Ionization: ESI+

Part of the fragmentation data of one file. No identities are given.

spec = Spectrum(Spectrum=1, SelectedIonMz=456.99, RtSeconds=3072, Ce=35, peak_list={175.06: 21, 311.27: 19, 329.16: 100, 345.10: 36, 401.81: 25, 412.78: 49, 413.58: 28, 421.48: 21, 430.70: 42, 431.58: 27, 438.41: 50, 439.32: 89, 440.60: 35, 441.74: 47, 442.68: 24, 444.49: 42, 446.81: 41, 447.65: 65, 448.79: 20, 449.47: 40, 450.72: 29, 457.05: 37})

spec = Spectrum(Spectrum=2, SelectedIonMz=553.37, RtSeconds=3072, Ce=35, peak_list={463.08: 28, 478.97: 42, 479.90: 22, 480.77: 34, 492.94: 18, 495.13: 19, 496.50: 52, 508.62: 43, 509.50: 56, 510.66: 29, 526.58: 36, 527.72: 32, 535.03: 57, 535.73: 27, 536.51: 17, 537.72: 46, 538.83: 42, 539.98: 19, 541.22: 64, 542.07: 24, 544.05: 100, 544.97: 29})

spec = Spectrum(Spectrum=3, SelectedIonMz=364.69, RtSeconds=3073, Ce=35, peak_list={276.81: 26, 290.96: 33, 292.89: 19, 294.88: 17, 304.92: 14, 306.97: 17, 319.79: 100, 320.79: 75, 322.78: 21, 336.02: 16, 336.85: 16, 337.73: 26, 338.69: 21, 346.07: 14, 347.10: 22, 351.80: 17, 354.82: 20, 355.72: 44, 357.86: 14, 358.90: 20, 361.55: 37, 364.89: 37})

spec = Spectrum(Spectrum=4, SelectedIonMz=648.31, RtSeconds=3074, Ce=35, peak_list={437.09: 3, 562.12: 3, 569.72: 3, 575.17: 4, 577.70: 4, 583.98: 4, 584.96: 4, 587.23: 7, 591.87: 4, 604.07: 7, 605.12: 13, 605.77: 3, 606.80: 3, 611.14: 3, 628.02: 5, 630.33: 10, 631.39: 100, 632.51: 7, 634.58: 4, 636.56: 9, 638.38: 7, 639.34: 11})

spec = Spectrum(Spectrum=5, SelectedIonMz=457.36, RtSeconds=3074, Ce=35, peak_list={311.04: 17, 329.24: 100, 386.89: 14, 400.44: 13, 412.89: 35, 413.69: 23, 414.76: 16, 416.98: 22, 428.88: 17, 430.34: 20, 431.63: 18, 439.22: 58, 440.31: 27, 442.18: 22, 442.98: 17, 445.10: 39, 446.13: 35, 447.44: 27, 448.28: 40, 449.15: 40, 450.61: 17, 456.96: 49})

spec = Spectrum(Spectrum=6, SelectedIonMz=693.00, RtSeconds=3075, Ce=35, peak_list={571.24: 54, 606.40: 47, 613.45: 29, 621.06: 46, 625.43: 24, 627.85: 24, 632.77: 74, 634.77: 30, 638.20: 27, 649.13: 27, 650.18: 38, 672.97: 52, 674.46: 91, 675.50: 52, 678.25: 37, 678.95: 27, 679.88: 31, 680.60: 45, 681.83: 53, 683.54: 100, 684.27: 67, 685.59: 33})

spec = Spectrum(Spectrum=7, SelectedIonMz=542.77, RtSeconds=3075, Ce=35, peak_list={468.07: 35, 470.99: 22, 481.07: 16, 483.09: 20, 485.32: 22, 497.73: 30, 498.88: 100, 499.77: 49, 500.88: 33, 515.81: 20, 516.48: 28, 517.19: 33, 523.04: 17, 524.18: 21, 524.82: 51, 525.45: 25, 526.84: 55, 528.84: 16, 530.93: 28, 532.77: 33, 533.55: 58, 542.74: 48})

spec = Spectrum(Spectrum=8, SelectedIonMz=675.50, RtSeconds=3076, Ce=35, peak_list={240.20: 6, 274.18: 39, 345.36: 13, 353.19: 14, 460.27: 17, 528.98: 16, 609.27: 6, 611.09: 24, 615.50: 12, 630.52: 18, 632.51: 10, 633.56: 57, 656.30: 8, 657.49: 97, 658.79: 14, 659.87: 15, 661.19: 18, 661.92: 100, 662.86: 9, 664.15: 11, 664.89: 12, 665.80: 65})

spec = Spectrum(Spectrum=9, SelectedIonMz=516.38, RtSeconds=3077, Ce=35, peak_list={184.99: 71, 212.98: 100, 248.11: 24, 288.24: 44, 328.15: 16, 361.23: 22, 442.61: 16, 444.47: 16, 457.18: 34, 459.21: 14, 471.98: 16, 472.84: 14, 489.91: 12, 498.14: 24, 499.03: 21, 499.86: 16, 501.00: 37, 502.06: 20, 504.67: 16, 506.86: 30, 507.56: 80, 511.78: 13})

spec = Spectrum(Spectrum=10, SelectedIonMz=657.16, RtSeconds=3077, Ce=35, peak_list={543.97: 28, 582.77: 33, 583.82: 36, 584.66: 34, 595.11: 26, 597.76: 24, 612.88: 30, 614.60: 45, 615.37: 39, 628.97: 27, 636.98: 38, 638.62: 71, 639.57: 65, 640.72: 71, 642.43: 43, 643.47: 61, 644.74: 100, 645.55: 35, 647.27: 47, 648.29: 26, 648.95: 40, 656.87: 24})

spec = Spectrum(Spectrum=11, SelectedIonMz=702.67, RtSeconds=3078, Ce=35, peak_list={582.49: 16, 611.09: 16, 611.87: 26, 627.65: 36, 628.98: 21, 629.89: 18, 632.64: 16, 635.08: 29, 635.86: 22, 636.86: 19, 642.49: 25, 644.82: 19, 658.22: 62, 682.35: 23, 684.25: 100, 685.77: 30, 687.16: 30, 687.92: 27, 689.97: 47, 691.37: 27, 692.85: 28, 693.52: 42})

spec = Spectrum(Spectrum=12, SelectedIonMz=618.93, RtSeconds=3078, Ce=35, peak_list={451.97: 31, 461.20: 58, 500.92: 91, 507.05: 32, 509.45: 25, 541.72: 27, 546.82: 45, 553.48: 24, 555.84: 35, 557.33: 27, 562.89: 26, 574.71: 26, 575.38: 28, 577.54: 28, 590.83: 26, 600.58: 58, 602.71: 26, 604.45: 32, 606.72: 100, 607.52: 48, 609.55: 84, 610.33: 31})

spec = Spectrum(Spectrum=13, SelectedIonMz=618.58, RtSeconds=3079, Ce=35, peak_list={457.41: 32, 461.10: 27, 499.41: 33, 500.76: 40, 525.56: 31, 527.57: 34, 545.83: 57, 551.66: 27, 555.84: 36, 556.80: 26, 573.75: 56, 574.78: 69, 575.77: 55, 578.49: 36, 589.75: 54, 600.47: 90, 602.56: 44, 603.48: 39, 604.85: 40, 606.26: 76, 606.96: 29, 609.15: 100})

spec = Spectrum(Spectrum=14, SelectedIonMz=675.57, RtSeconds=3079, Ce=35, peak_list={240.06: 9, 274.26: 35, 345.29: 17, 353.15: 18, 440.19: 11, 460.46: 21, 529.11: 19, 609.99: 11, 611.23: 26, 615.61: 13, 630.14: 11, 631.07: 18, 633.19: 67, 633.93: 19, 656.75: 31, 657.41: 84, 658.06: 41, 660.06: 15, 661.36: 55, 662.11: 100, 665.15: 23, 666.10: 76})

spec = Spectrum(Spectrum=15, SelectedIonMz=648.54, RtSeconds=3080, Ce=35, peak_list={305.26: 2, 437.23: 2, 557.33: 3, 563.46: 2, 577.62: 2, 580.01: 2, 582.30: 2, 588.17: 2, 603.79: 2, 604.77: 2, 606.31: 3, 625.26: 2, 627.96: 2, 630.67: 9, 631.35: 100, 632.71: 4, 633.45: 2, 634.59: 3, 635.44: 2, 636.53: 5, 638.68: 4, 639.38: 2})

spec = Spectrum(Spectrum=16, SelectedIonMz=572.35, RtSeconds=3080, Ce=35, peak_list={481.05: 15, 481.83: 72, 496.79: 22, 497.88: 77, 506.68: 17, 509.80: 20, 511.94: 27, 513.17: 32, 513.99: 29, 528.37: 40, 530.73: 20, 554.08: 100, 554.81: 39, 555.65: 38, 556.70: 17, 558.42: 28, 559.75: 56, 560.92: 16, 561.91: 31, 563.09: 63, 565.08: 18, 572.19: 26})

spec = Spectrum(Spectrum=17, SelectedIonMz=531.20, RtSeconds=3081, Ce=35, peak_list={457.24: 21, 465.20: 23, 467.79: 23, 471.37: 27, 472.59: 27, 473.69: 24, 474.98: 21, 486.86: 29, 488.89: 35, 502.75: 23, 504.86: 22, 513.11: 85, 514.22: 24, 515.55: 67, 516.62: 41, 517.46: 38, 518.72: 62, 519.59: 26, 520.58: 38, 521.72: 100, 522.65: 61, 531.54: 23})

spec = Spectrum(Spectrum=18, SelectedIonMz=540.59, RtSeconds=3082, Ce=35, peak_list={274.17: 32, 432.60: 31, 450.05: 31, 465.79: 59, 467.27: 50, 467.96: 44, 473.18: 37, 474.08: 79, 480.02: 43, 481.51: 26, 482.40: 36, 483.51: 31, 498.01: 30, 520.28: 28, 522.51: 25, 523.69: 52, 524.70: 39, 528.32: 100, 529.45: 79, 530.81: 25, 531.66: 25, 540.62: 34})

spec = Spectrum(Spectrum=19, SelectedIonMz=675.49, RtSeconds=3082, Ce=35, peak_list={274.18: 43, 345.33: 17, 353.14: 19, 440.13: 15, 460.39: 17, 528.89: 16, 608.10: 16, 610.74: 17, 611.53: 16, 630.30: 14, 632.20: 15, 633.51: 96, 656.68: 30, 657.37: 92, 658.11: 29, 659.96: 16, 661.41: 75, 662.03: 75, 663.28: 15, 664.77: 14, 665.60: 100, 666.52: 24})

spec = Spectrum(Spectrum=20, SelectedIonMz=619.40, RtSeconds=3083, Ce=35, peak_list={433.25: 24, 451.85: 31, 452.55: 22, 457.44: 16, 458.59: 13, 461.04: 57, 462.13: 29, 501.21: 100, 525.80: 13, 528.74: 12, 549.60: 13, 555.23: 12, 555.96: 37, 556.60: 61, 560.90: 12, 574.80: 13, 599.12: 13, 600.57: 27, 604.27: 12, 606.65: 25, 610.07: 23, 610.88: 27})

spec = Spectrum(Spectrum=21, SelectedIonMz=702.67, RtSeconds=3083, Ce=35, peak_list={582.16: 36, 590.07: 40, 611.69: 46, 613.13: 37, 615.30: 46, 629.89: 34, 630.82: 37, 636.56: 37, 638.88: 55, 639.90: 50, 641.94: 43, 660.67: 47, 683.78: 83, 684.46: 100, 685.37: 69, 686.65: 52, 687.57: 39, 688.35: 59, 690.41: 36, 691.25: 44, 692.91: 33, 693.57: 98})

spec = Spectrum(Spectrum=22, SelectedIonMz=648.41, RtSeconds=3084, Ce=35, peak_list={570.30: 3, 573.59: 3, 575.37: 4, 577.26: 4, 580.53: 4, 583.02: 4, 584.66: 3, 587.04: 5, 592.94: 3, 604.52: 10, 605.56: 6, 621.49: 3, 630.72: 40, 631.41: 100, 632.40: 6, 633.18: 4, 633.98: 4, 636.20: 6, 637.01: 7, 638.69: 6, 639.53: 8, 648.56: 3})

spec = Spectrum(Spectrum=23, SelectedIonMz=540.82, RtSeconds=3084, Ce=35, peak_list={274.27: 100, 288.09: 26, 345.36: 32, 421.11: 30, 450.30: 79, 455.70: 28, 456.32: 64, 457.79: 26, 460.35: 62, 467.50: 49, 473.58: 89, 476.68: 25, 479.56: 73, 483.11: 25, 496.77: 23, 522.29: 51, 524.22: 26, 526.14: 56, 528.74: 79, 529.64: 84, 531.14: 61, 531.86: 25})

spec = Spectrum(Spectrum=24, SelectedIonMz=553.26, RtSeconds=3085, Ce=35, peak_list={478.85: 62, 480.74: 38, 481.81: 35, 496.69: 47, 497.58: 21, 508.91: 75, 509.95: 34, 511.00: 32, 526.74: 64, 527.69: 27, 533.89: 45, 535.01: 84, 536.85: 24, 537.92: 41, 538.86: 30, 540.27: 57, 541.09: 30, 541.81: 44, 542.79: 22, 544.09: 100, 545.23: 31, 553.35: 28})

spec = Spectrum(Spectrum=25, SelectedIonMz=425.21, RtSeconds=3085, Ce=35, peak_list={334.94: 41, 352.68: 36, 361.79: 14, 365.82: 15, 367.65: 15, 380.88: 27, 381.99: 100, 383.86: 24, 397.07: 18, 398.10: 17, 398.87: 32, 399.73: 51, 406.66: 25, 407.41: 35, 410.18: 16, 412.27: 17, 414.45: 29, 415.60: 37, 416.42: 35, 417.27: 15, 419.74: 16, 420.94: 17})

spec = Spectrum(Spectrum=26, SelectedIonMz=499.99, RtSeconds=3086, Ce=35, peak_list={288.29: 21, 386.31: 24, 409.88: 39, 425.79: 49, 427.78: 21, 455.72: 51, 456.80: 26, 458.86: 29, 471.52: 25, 473.85: 24, 481.34: 53, 482.11: 61, 483.11: 21, 484.02: 26, 484.95: 25, 487.41: 31, 488.68: 27, 489.69: 21, 490.65: 100, 491.48: 37, 493.28: 21, 495.60: 30})

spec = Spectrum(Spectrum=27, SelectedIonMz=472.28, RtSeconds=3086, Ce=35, peak_list={313.09: 28, 344.77: 30, 403.00: 27, 407.78: 32, 414.62: 38, 427.34: 27, 428.06: 59, 429.11: 46, 437.26: 28, 445.76: 100, 446.72: 52, 451.82: 26, 453.39: 37, 454.27: 77, 455.51: 41, 456.88: 27, 458.98: 26, 459.90: 70, 462.62: 88, 463.25: 97, 463.99: 31, 467.05: 32})

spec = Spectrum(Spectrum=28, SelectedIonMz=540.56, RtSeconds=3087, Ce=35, peak_list={274.34: 25, 456.18: 26, 465.81: 86, 466.88: 33, 467.89: 27, 468.99: 27, 474.07: 31, 476.35: 24, 482.92: 39, 496.45: 52, 497.86: 39, 499.77: 36, 520.29: 25, 521.33: 42, 522.26: 62, 523.11: 55, 524.53: 32, 528.11: 54, 529.15: 57, 529.79: 27, 531.70: 100, 533.56: 27})

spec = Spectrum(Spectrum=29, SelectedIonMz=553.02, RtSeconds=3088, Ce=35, peak_list={478.72: 45, 480.85: 31, 482.10: 26, 490.76: 28, 492.88: 20, 495.81: 42, 496.88: 33, 508.49: 55, 509.22: 42, 509.94: 25, 511.77: 23, 526.32: 22, 527.17: 27, 533.71: 29, 534.77: 49, 535.41: 40, 536.41: 26, 541.11: 50, 543.52: 100, 544.53: 44, 546.16: 24, 552.65: 32})

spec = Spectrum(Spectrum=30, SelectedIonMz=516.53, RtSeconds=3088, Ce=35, peak_list={184.96: 17, 213.02: 41, 248.21: 17, 288.24: 64, 442.70: 21, 451.93: 23, 457.83: 18, 471.58: 28, 472.74: 18, 473.89: 20, 489.82: 16, 497.83: 47, 498.67: 50, 499.74: 33, 500.44: 19, 501.16: 58, 502.45: 43, 504.37: 21, 506.26: 25, 507.31: 100, 508.13: 24, 516.83: 17})

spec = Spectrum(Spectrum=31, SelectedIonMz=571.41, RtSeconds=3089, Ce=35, peak_list={480.72: 49, 482.79: 5, 488.87: 9, 496.76: 100, 498.00: 8, 508.69: 5, 513.62: 5, 514.62: 7, 526.82: 10, 527.65: 5, 542.67: 6, 552.53: 10, 553.42: 10, 554.71: 7, 555.66: 11, 556.76: 6, 558.77: 8, 559.39: 8, 560.96: 6, 561.94: 18, 562.68: 9, 564.61: 6})

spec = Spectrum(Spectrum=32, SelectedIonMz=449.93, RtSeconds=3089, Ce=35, peak_list={377.91: 60, 379.68: 33, 385.50: 33, 392.00: 31, 393.49: 42, 405.13: 60, 405.80: 89, 407.00: 78, 407.84: 38, 409.05: 42, 421.79: 36, 423.67: 90, 424.67: 69, 431.66: 35, 432.37: 52, 435.03: 100, 439.83: 57, 440.66: 60, 441.76: 72, 443.20: 35, 446.89: 34, 450.24: 41})

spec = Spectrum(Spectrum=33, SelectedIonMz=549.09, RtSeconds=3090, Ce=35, peak_list={330.35: 35, 391.22: 19, 394.46: 17, 406.41: 65, 411.85: 18, 420.23: 58, 475.30: 35, 481.15: 19, 484.41: 56, 487.15: 22, 487.99: 18, 489.29: 35, 504.56: 67, 507.52: 24, 508.70: 24, 522.20: 15, 530.24: 17, 531.28: 68, 532.64: 27, 533.47: 20, 536.93: 54, 539.71: 100})

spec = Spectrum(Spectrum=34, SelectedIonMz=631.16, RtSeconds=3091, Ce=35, peak_list={258.17: 11, 325.20: 12, 345.36: 25, 353.29: 36, 460.38: 40, 502.29: 20, 537.20: 24, 555.27: 35, 565.65: 18, 566.53: 11, 573.06: 18, 575.37: 97, 587.01: 17, 588.27: 12, 611.00: 11, 612.68: 55, 613.56: 24, 615.25: 26, 616.09: 13, 618.91: 100, 621.57: 39, 622.58: 25})

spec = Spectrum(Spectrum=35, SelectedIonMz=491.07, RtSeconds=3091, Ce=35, peak_list={418.55: 16, 426.75: 14, 429.96: 13, 432.69: 24, 446.16: 15, 446.91: 25, 448.83: 18, 449.88: 12, 462.77: 18, 464.80: 23, 465.79: 12, 471.06: 18, 472.30: 29, 473.32: 60, 474.40: 26, 475.59: 18, 476.28: 15, 478.73: 100, 481.18: 61, 481.95: 74, 482.61: 24, 491.01: 15})

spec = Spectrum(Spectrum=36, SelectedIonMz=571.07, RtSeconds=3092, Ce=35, peak_list={480.77: 61, 482.51: 7, 496.87: 100, 498.77: 6, 500.86: 6, 507.08: 6, 511.01: 6, 511.83: 6, 512.78: 7, 526.26: 5, 526.94: 12, 543.18: 6, 544.60: 14, 550.88: 6, 552.88: 20, 553.75: 6, 554.75: 20, 555.93: 12, 558.29: 9, 559.06: 10, 560.36: 11, 561.87: 31})

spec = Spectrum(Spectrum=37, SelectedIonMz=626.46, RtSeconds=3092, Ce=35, peak_list={440.24: 16, 458.28: 27, 532.36: 23, 540.91: 36, 541.61: 13, 553.30: 18, 554.37: 17, 560.95: 9, 561.97: 16, 565.79: 12, 569.95: 12, 571.09: 10, 581.97: 18, 582.99: 12, 608.30: 21, 610.14: 18, 611.30: 8, 612.16: 9, 613.84: 19, 614.81: 21, 616.85: 100, 617.62: 55})

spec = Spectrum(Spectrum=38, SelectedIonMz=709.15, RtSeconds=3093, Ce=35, peak_list={268.06: 21, 286.02: 38, 303.23: 11, 371.17: 12, 399.13: 50, 468.26: 18, 473.42: 70, 474.59: 11, 486.26: 14, 510.02: 24, 557.48: 11, 565.27: 12, 566.46: 20, 575.41: 19, 583.20: 38, 588.56: 100, 589.59: 18, 621.81: 26, 630.45: 16, 635.61: 21, 699.34: 10, 700.20: 58})

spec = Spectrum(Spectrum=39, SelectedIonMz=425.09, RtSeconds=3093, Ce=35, peak_list={334.74: 38, 352.45: 23, 359.85: 14, 362.86: 17, 370.65: 17, 381.14: 31, 381.75: 100, 383.03: 18, 385.97: 17, 398.77: 38, 399.62: 80, 406.34: 37, 407.21: 27, 408.02: 17, 410.49: 37, 414.88: 20, 415.85: 33, 416.56: 19, 419.10: 45, 420.67: 31, 422.75: 15, 424.70: 29})

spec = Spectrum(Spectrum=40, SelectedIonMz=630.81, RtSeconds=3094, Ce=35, peak_list={537.68: 25, 547.81: 25, 557.67: 31, 565.69: 37, 567.00: 46, 568.02: 25, 568.98: 39, 570.35: 28, 576.29: 27, 585.99: 25, 586.85: 27, 588.15: 51, 588.85: 34, 605.77: 31, 612.43: 100, 614.71: 35, 615.47: 53, 616.57: 46, 618.59: 78, 619.50: 49, 621.56: 97, 630.60: 25})

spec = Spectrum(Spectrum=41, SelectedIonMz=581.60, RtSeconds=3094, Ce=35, peak_list={329.27: 10, 387.87: 9, 456.90: 18, 461.20: 14, 462.48: 9, 492.08: 6, 500.81: 100, 501.51: 19, 507.00: 6, 508.84: 17, 509.53: 7, 537.25: 6, 555.51: 5, 558.56: 13, 563.14: 10, 564.35: 7, 566.42: 28, 567.65: 4, 569.07: 23, 570.12: 6, 571.85: 8, 572.67: 12})

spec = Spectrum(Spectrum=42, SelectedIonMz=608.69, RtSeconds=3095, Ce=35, peak_list={309.21: 3, 534.80: 5, 536.23: 5, 543.92: 5, 546.59: 3, 547.46: 5, 549.58: 3, 550.33: 5, 552.27: 4, 564.78: 4, 565.79: 4, 582.89: 3, 583.57: 3, 589.69: 5, 591.21: 100, 592.55: 4, 594.39: 4, 596.63: 6, 599.22: 7, 600.02: 4, 602.96: 4, 608.74: 5})

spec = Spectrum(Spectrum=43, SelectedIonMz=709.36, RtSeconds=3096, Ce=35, peak_list={268.22: 21, 286.07: 45, 371.18: 10, 399.24: 49, 468.28: 16, 473.55: 63, 474.53: 11, 486.27: 17, 509.92: 17, 557.55: 11, 566.41: 21, 575.48: 17, 583.29: 39, 588.50: 100, 589.55: 21, 621.68: 16, 622.32: 21, 630.47: 17, 635.76: 19, 691.22: 10, 699.96: 44, 700.74: 27})

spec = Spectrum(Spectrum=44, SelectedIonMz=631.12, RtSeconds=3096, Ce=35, peak_list={274.26: 12, 345.19: 17, 353.04: 12, 460.27: 14, 502.21: 14, 524.31: 10, 539.46: 12, 555.24: 13, 566.88: 23, 569.78: 12, 575.19: 35, 586.49: 20, 588.32: 12, 613.04: 50, 613.84: 23, 615.31: 60, 617.04: 19, 618.10: 15, 619.20: 55, 620.38: 11, 621.70: 100, 630.84: 14})

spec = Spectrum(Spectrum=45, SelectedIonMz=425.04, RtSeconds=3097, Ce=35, peak_list={334.70: 87, 351.68: 23, 352.82: 28, 363.87: 22, 369.48: 42, 380.82: 35, 381.82: 100, 398.96: 72, 399.68: 71, 400.74: 20, 406.47: 45, 407.29: 47, 408.20: 20, 410.55: 24, 413.44: 20, 414.41: 22, 415.26: 31, 416.04: 58, 416.89: 39, 418.00: 33, 420.34: 22, 424.81: 63})

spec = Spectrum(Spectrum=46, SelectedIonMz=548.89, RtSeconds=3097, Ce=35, peak_list={226.98: 13, 330.26: 100, 355.24: 13, 391.35: 14, 394.51: 21, 403.01: 17, 406.35: 48, 411.74: 24, 420.34: 69, 475.42: 52, 477.44: 12, 481.55: 17, 484.44: 82, 487.57: 17, 489.40: 28, 504.52: 42, 507.62: 33, 508.54: 13, 531.33: 29, 536.39: 37, 537.17: 51, 539.65: 53})

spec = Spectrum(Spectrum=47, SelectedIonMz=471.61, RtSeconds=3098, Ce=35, peak_list={214.06: 80, 214.89: 22, 288.31: 100, 289.31: 41, 313.26: 92, 314.23: 32, 403.34: 67, 404.45: 55, 426.36: 49, 427.33: 62, 428.30: 31, 429.59: 41, 430.58: 33, 453.40: 57, 455.40: 45, 456.08: 44, 456.95: 62, 457.94: 29, 459.66: 23, 460.88: 23, 462.00: 38, 462.82: 53})

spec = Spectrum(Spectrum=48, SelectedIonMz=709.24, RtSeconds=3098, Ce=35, peak_list={268.08: 19, 285.98: 42, 303.21: 11, 371.06: 14, 399.13: 47, 468.29: 15, 473.47: 66, 486.26: 18, 510.07: 24, 557.46: 11, 565.33: 11, 566.63: 27, 575.43: 16, 583.14: 39, 584.28: 10, 588.53: 100, 589.55: 19, 621.86: 31, 630.60: 20, 635.70: 25, 699.58: 14, 700.38: 55})

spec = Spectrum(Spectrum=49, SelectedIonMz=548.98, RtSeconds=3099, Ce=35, peak_list={227.20: 17, 330.19: 100, 330.86: 14, 394.50: 19, 403.46: 36, 406.24: 49, 407.00: 12, 411.94: 38, 420.26: 84, 420.92: 18, 470.69: 13, 475.34: 52, 476.21: 18, 484.29: 93, 485.03: 34, 489.62: 20, 504.16: 18, 504.87: 13, 507.67: 55, 531.14: 36, 537.14: 74, 539.71: 35})

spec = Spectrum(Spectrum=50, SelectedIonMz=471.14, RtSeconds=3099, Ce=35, peak_list={214.08: 79, 288.34: 100, 313.12: 86, 403.42: 66, 406.76: 15, 408.77: 21, 412.85: 19, 426.14: 66, 427.01: 28, 427.79: 25, 429.76: 15, 444.97: 16, 445.80: 22, 453.02: 53, 454.18: 24, 455.32: 24, 456.21: 14, 457.20: 20, 459.40: 18, 461.59: 53, 462.48: 40, 470.86: 28})

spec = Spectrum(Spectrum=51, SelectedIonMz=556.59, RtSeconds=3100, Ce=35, peak_list={443.40: 25, 465.91: 33, 481.78: 33, 483.70: 43, 484.78: 29, 490.90: 44, 491.99: 29, 498.05: 26, 499.40: 48, 512.00: 52, 512.79: 56, 513.75: 34, 527.94: 27, 529.81: 32, 530.71: 36, 537.95: 51, 539.04: 45, 540.23: 47, 545.21: 35, 547.04: 100, 547.82: 78, 556.82: 49})

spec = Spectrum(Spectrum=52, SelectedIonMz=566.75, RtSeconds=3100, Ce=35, peak_list={474.15: 24, 475.77: 32, 480.15: 22, 493.18: 31, 497.37: 34, 501.06: 23, 501.97: 47, 505.42: 19, 506.06: 48, 507.90: 24, 508.82: 24, 509.68: 23, 522.93: 38, 548.35: 34, 549.25: 23, 550.63: 41, 551.59: 19, 554.60: 100, 555.52: 28, 556.45: 66, 557.24: 39, 558.09: 28})

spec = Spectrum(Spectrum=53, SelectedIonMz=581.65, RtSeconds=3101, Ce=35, peak_list={294.76: 7, 329.35: 9, 387.82: 12, 452.35: 5, 456.81: 22, 461.23: 9, 462.36: 6, 472.05: 3, 501.02: 100, 502.00: 4, 508.76: 17, 509.42: 8, 537.76: 5, 538.79: 3, 558.63: 14, 563.25: 6, 566.39: 20, 567.02: 10, 569.16: 29, 571.32: 4, 572.29: 8, 573.26: 4})

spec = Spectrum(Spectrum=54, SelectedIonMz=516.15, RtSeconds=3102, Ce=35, peak_list={288.10: 27, 389.06: 20, 444.04: 31, 453.93: 26, 471.66: 45, 472.88: 33, 473.88: 20, 489.69: 23, 491.51: 25, 497.37: 57, 498.31: 75, 499.36: 50, 500.24: 26, 501.13: 100, 502.64: 20, 503.70: 52, 504.65: 33, 506.62: 65, 507.34: 35, 508.37: 22, 509.42: 33, 516.05: 29})

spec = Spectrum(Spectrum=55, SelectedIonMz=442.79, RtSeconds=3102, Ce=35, peak_list={369.57: 29, 384.04: 24, 386.89: 32, 388.47: 27, 398.09: 32, 398.81: 69, 401.09: 32, 416.37: 44, 417.51: 37, 422.89: 24, 424.19: 63, 425.23: 51, 426.36: 31, 427.30: 20, 428.14: 24, 429.94: 23, 433.04: 100, 434.11: 40, 435.30: 35, 436.18: 46, 436.98: 26, 442.81: 40})

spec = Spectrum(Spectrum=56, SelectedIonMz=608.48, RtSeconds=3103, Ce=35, peak_list={493.28: 43, 533.90: 27, 535.01: 49, 535.94: 55, 540.59: 29, 544.11: 40, 545.90: 36, 547.42: 27, 548.63: 24, 563.76: 33, 564.68: 39, 565.89: 52, 568.29: 26, 589.89: 43, 591.55: 43, 592.75: 75, 596.16: 100, 597.15: 80, 598.40: 47, 599.84: 72, 601.28: 24, 608.71: 44})

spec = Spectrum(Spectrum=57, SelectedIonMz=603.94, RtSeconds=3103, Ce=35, peak_list={513.72: 16, 531.72: 18, 534.33: 17, 538.11: 17, 540.45: 26, 541.37: 24, 543.62: 18, 560.58: 31, 563.84: 17, 578.66: 22, 583.82: 47, 585.48: 53, 586.30: 43, 587.69: 38, 588.70: 100, 589.57: 22, 591.08: 39, 592.14: 51, 592.92: 28, 594.04: 40, 594.84: 84, 595.55: 36})

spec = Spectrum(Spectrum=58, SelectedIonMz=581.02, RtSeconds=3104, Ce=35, peak_list={456.35: 24, 490.76: 19, 506.93: 19, 508.86: 26, 516.52: 17, 519.41: 17, 522.52: 21, 524.37: 24, 536.61: 44, 554.23: 22, 555.43: 32, 562.49: 53, 563.31: 33, 565.06: 39, 566.22: 25, 567.43: 37, 568.39: 38, 569.13: 22, 569.90: 23, 571.00: 20, 571.61: 100, 572.43: 35})

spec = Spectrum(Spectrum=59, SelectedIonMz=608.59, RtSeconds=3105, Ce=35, peak_list={477.19: 30, 517.67: 35, 531.05: 24, 535.00: 40, 536.00: 28, 536.64: 24, 541.55: 27, 544.31: 41, 547.88: 28, 553.15: 29, 564.08: 32, 565.14: 42, 566.75: 34, 568.08: 26, 590.13: 76, 591.07: 36, 593.71: 44, 595.14: 43, 596.32: 100, 598.98: 58, 599.83: 59, 608.70: 26})

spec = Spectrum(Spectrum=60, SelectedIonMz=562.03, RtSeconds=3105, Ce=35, peak_list={471.92: 8, 475.46: 13, 477.66: 8, 494.83: 9, 496.50: 7, 501.95: 8, 504.62: 9, 517.63: 15, 518.67: 24, 519.94: 8, 526.34: 7, 535.71: 12, 543.66: 37, 544.47: 16, 545.63: 26, 546.91: 15, 549.16: 22, 550.02: 100, 551.53: 26, 552.49: 44, 553.38: 9, 561.64: 11})

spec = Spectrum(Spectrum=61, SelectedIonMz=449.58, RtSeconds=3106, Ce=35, peak_list={359.56: 19, 376.88: 48, 378.83: 25, 385.07: 20, 391.19: 19, 392.63: 33, 393.71: 23, 404.90: 100, 406.08: 49, 420.85: 29, 421.78: 20, 422.52: 65, 423.71: 55, 431.11: 38, 432.09: 42, 434.91: 54, 437.62: 29, 438.63: 23, 439.93: 76, 440.55: 51, 443.08: 30, 443.90: 24})

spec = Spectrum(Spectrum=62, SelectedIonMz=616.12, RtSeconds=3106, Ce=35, peak_list={448.45: 20, 529.25: 18, 538.69: 17, 540.25: 24, 541.80: 24, 542.48: 20, 553.99: 24, 559.47: 24, 571.24: 31, 572.05: 46, 595.89: 25, 597.68: 62, 598.45: 56, 599.33: 42, 600.92: 100, 602.28: 23, 603.99: 68, 604.99: 53, 606.67: 91, 607.44: 79, 610.14: 23, 616.41: 21})

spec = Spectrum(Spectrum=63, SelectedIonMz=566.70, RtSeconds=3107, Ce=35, peak_list={457.88: 19, 474.14: 28, 475.38: 26, 493.12: 24, 496.59: 15, 497.71: 15, 498.75: 14, 501.27: 14, 502.09: 35, 503.54: 29, 506.27: 35, 507.97: 39, 509.08: 38, 522.86: 23, 548.21: 34, 549.04: 16, 550.37: 45, 554.37: 100, 555.46: 34, 556.41: 62, 557.54: 38, 558.42: 15})
